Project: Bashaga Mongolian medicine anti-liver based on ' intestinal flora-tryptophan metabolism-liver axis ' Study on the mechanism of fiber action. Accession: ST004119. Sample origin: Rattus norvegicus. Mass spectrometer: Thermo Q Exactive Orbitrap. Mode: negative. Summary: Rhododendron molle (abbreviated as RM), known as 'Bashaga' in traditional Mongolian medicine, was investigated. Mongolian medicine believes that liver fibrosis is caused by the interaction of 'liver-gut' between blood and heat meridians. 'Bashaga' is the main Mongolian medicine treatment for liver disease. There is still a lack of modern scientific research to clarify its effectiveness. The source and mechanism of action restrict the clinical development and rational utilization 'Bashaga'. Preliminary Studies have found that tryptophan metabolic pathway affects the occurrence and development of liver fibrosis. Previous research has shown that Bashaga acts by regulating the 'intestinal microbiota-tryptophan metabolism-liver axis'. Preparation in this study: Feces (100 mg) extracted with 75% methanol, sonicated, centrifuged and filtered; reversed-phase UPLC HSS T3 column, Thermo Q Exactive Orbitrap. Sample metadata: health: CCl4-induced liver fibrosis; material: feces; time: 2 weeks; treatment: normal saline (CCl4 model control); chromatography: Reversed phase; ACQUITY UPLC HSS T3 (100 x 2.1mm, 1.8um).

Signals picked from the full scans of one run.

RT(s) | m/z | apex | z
434 | 598.2285 | 2.5e5 | -
434 | 277.1443 | 1.8e5 | -
434 | 291.1602 | 1.4e5 | -
434 | 600.2268 | 1.3e5 | -
434 | 625.2460 | 1.3e5 | -
434 | 352.8535 | 1.2e5 | -
434 | 147.9379 | 8.1e4 | -
434 | 524.3115 | 6.5e4 | -
434 | 341.2693 | 6.1e4 | -
434 | 420.8410 | 5.2e4 | -
434 | 369.8428 | 5.1e4 | -
434 | 263.8662 | 5.0e4 | -
434 | 268.7788 | 2.5e4 | -
434 | 328.0523 | 1.8e4 | -
434 | 161.8747 | 1.7e4 | -
436 | 927.5446 | 3.7e5 | 1
436 | 153.8675 | 3.6e5 | -
436 | 698.1324 | 3.5e5 | -
436 | 255.2321 | 3.4e5 | -
436 | 620.1904 | 3.2e5 | -
436 | 569.1924 | 3.1e5 | -
436 | 634.2051 | 2.9e5 | -
436 | 161.9125 | 2.5e5 | -
436 | 598.2070 | 2.1e5 | -
436 | 155.8645 | 2.1e5 | -
436 | 132.8990 | 2.0e5 | -
436 | 106.0397 | 1.9e5 | -
436 | 226.8235 | 1.7e5 | -
436 | 137.8906 | 1.2e5 | -
436 | 588.2531 | 1.2e5 | -
436 | 593.2055 | 1.2e5 | -
436 | 150.8885 | 1.1e5 | -
436 | 515.2736 | 7.7e4 | -
436 | 597.1994 | 7.4e4 | -
436 | 113.0695 | 5.7e4 | -
436 | 154.8676 | 3.5e4 | -
436 | 171.9095 | 3.2e4 | -
436 | 130.0398 | 3.0e4 | -
436 | 505.3002 | 2.1e4 | -
436 | 138.8888 | 1.9e4 | -
438 | 573.3791 | 1.7e5 | -
438 | 411.1473 | 1.4e5 | -
438 | 510.2371 | 1.1e5 | -
438 | 605.2433 | 5.9e4 | -
438 | 241.1805 | 3.6e4 | -
440 | 333.2047 | 1.6e5 | -
440 | 699.3803 | 9.3e4 | -
440 | 495.2783 | 6.9e4 | -
440 | 565.3361 | 6.1e4 | -
440 | 139.8716 | 3.9e4 | -
440 | 169.8865 | 1.4e4 | -
442 | 185.9254 | 2.9e4 | -
442 | 431.3164 | 2.8e4 | -
445 | 480.3098 | 2.7e5 | 1
445 | 371.1527 | 2.5e5 | -
445 | 608.3182 | 2.3e5 | -
445 | 530.3017 | 2.0e5 | -
445 | 507.3092 | 1.6e5 | 1
445 | 396.0926 | 1.3e5 | -
445 | 612.2605 | 1.2e5 | -
445 | 640.2549 | 1.1e5 | -
445 | 686.2602 | 1.0e5 | -
445 | 479.2977 | 1.0e5 | -
445 | 517.0827 | 9.9e4 | -
445 | 398.0896 | 6.8e4 | -
445 | 278.8531 | 5.8e4 | -
445 | 180.8302 | 5.1e4 | -
445 | 341.8361 | 3.5e4 | -
445 | 355.8495 | 2.7e4 | -
447 | 125.8978 | 3.4e4 | -
447 | 207.1020 | 2.8e4 | -
447 | 521.3482 | 2.0e4 | -
449 | 315.2542 | 1.7e5 | -
449 | 471.3113 | 9.9e4 | 1
449 | 116.9299 | 5.1e4 | -
449 | 580.3279 | 4.4e4 | -
449 | 208.9358 | 3.9e4 | -
449 | 489.8238 | 2.8e4 | -
449 | 459.3117 | 2.8e4 | -
449 | 557.2732 | 2.8e4 | -
451 | 127.8690 | 7.9e4 | -
451 | 466.2935 | 6.6e4 | -
451 | 251.8456 | 5.7e4 | -
451 | 340.8544 | 4.0e4 | -
451 | 477.3219 | 3.9e4 | -
451 | 507.3313 | 3.4e4 | -
451 | 503.3376 | 3.4e4 | -
451 | 220.8341 | 2.6e4 | -
451 | 457.2958 | 2.4e4 | -
451 | 277.1807 | 2.3e4 | -
451 | 495.3325 | 2.3e4 | -
451 | 142.8748 | 1.9e4 | -
451 | 467.2785 | 1.8e4 | -
453 | 566.3459 | 3.0e5 | -
453 | 449.3272 | 1.9e5 | -
453 | 240.9017 | 1.5e5 | -
453 | 481.3532 | 1.3e5 | -
453 | 477.3585 | 5.9e4 | -
453 | 322.8507 | 5.4e4 | -
453 | 327.1999 | 5.4e4 | -
